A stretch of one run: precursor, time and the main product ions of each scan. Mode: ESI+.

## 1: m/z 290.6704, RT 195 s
strong (>30%): 86.1009 104.1123 112.9959 154.9445 173.9249 184.0773 190.9689
medium (5-30%): 118.9272 125.0033 148.0841 149.0198 172.9562 174.9553 199.9431

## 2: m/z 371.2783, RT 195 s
strong (>30%): 371.2776
medium (5-30%): 86.1045 104.1109 354.3759
weak (<5%): 81.0767 112.9977 125.0029 150.0429 154.9490 166.9749 175.0224 190.9630 208.9751 213.2495

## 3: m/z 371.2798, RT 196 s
strong (>30%): 371.2789
medium (5-30%): 86.1045 136.9357 154.9478 172.9619 190.9736 207.0168 354.3744
weak (<5%): 85.1030 105.0076 179.0132 199.0233 212.2528 228.9093

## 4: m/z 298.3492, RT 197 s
strong (>30%): 136.9386 154.9472 172.9556 184.0764 190.9680 210.9691 298.3503
medium (5-30%): 98.9929 104.1133 118.9232 136.9190 149.0168 208.9745 228.9788

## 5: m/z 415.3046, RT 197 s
strong (>30%): 415.3045
medium (5-30%): 82.0621 97.9738 119.0921 136.9357 143.0229 154.9484 172.9600 184.0789 190.9670 313.2065 347.8627
weak (<5%): 95.0682 120.9466

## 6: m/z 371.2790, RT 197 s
strong (>30%): 371.2788
medium (5-30%): 104.1133 148.0455 154.9473 172.9547 190.9662 213.9863 291.8931 310.3456 354.3782
weak (<5%): 145.0012 184.0752 241.0962 352.3577

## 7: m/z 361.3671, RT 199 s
strong (>30%): 91.0611
medium (5-30%): 92.0648 268.3032 361.3662
weak (<5%): 154.9462 172.9551 269.3055 301.1432

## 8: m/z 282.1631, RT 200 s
strong (>30%): 104.1152 136.9358 154.9471 172.9563 184.0765 190.9673 228.9808
medium (5-30%): 112.9980 118.9275 131.0083 149.0203 156.8942 180.9607 216.9812

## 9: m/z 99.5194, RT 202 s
strong (>30%): 88.0112 97.0162
medium (5-30%): 84.0031 89.0109 92.9562 93.0097 98.0150

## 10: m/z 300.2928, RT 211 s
strong (>30%): 95.0944 104.1134 118.9255 154.9466 172.9581 190.9688 228.9845
medium (5-30%): 79.0620 86.1026 109.1095 136.9394 187.1087 210.9736 246.9962

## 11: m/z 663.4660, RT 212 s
strong (>30%): 184.0779 663.4628
medium (5-30%): 86.1028 93.0776 125.0072 278.2804 341.3073
weak (<5%): 110.0763 111.0499 172.9010 228.0961 256.0916 337.2011 503.1103

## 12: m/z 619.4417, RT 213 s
strong (>30%): 619.4401
medium (5-30%): 83.0957 86.1029 93.0762 95.0912 98.9908 125.0073 142.0548 172.9560 184.0796 190.9697 283.0265 439.3480 617.5234

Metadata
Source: Mus musculus
Mass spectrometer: impact
Preparation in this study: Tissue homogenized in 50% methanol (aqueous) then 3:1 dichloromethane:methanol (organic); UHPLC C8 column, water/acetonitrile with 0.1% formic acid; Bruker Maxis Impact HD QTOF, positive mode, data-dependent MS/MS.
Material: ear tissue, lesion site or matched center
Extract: organic (dichloromethane:methanol 3:1)
Time: 8 weeks post-infection
Treatment: uninfected control
Data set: Leishmania major ear infection Apr 2017
Keywords: cutaneous leishmaniasis, ear
Accession: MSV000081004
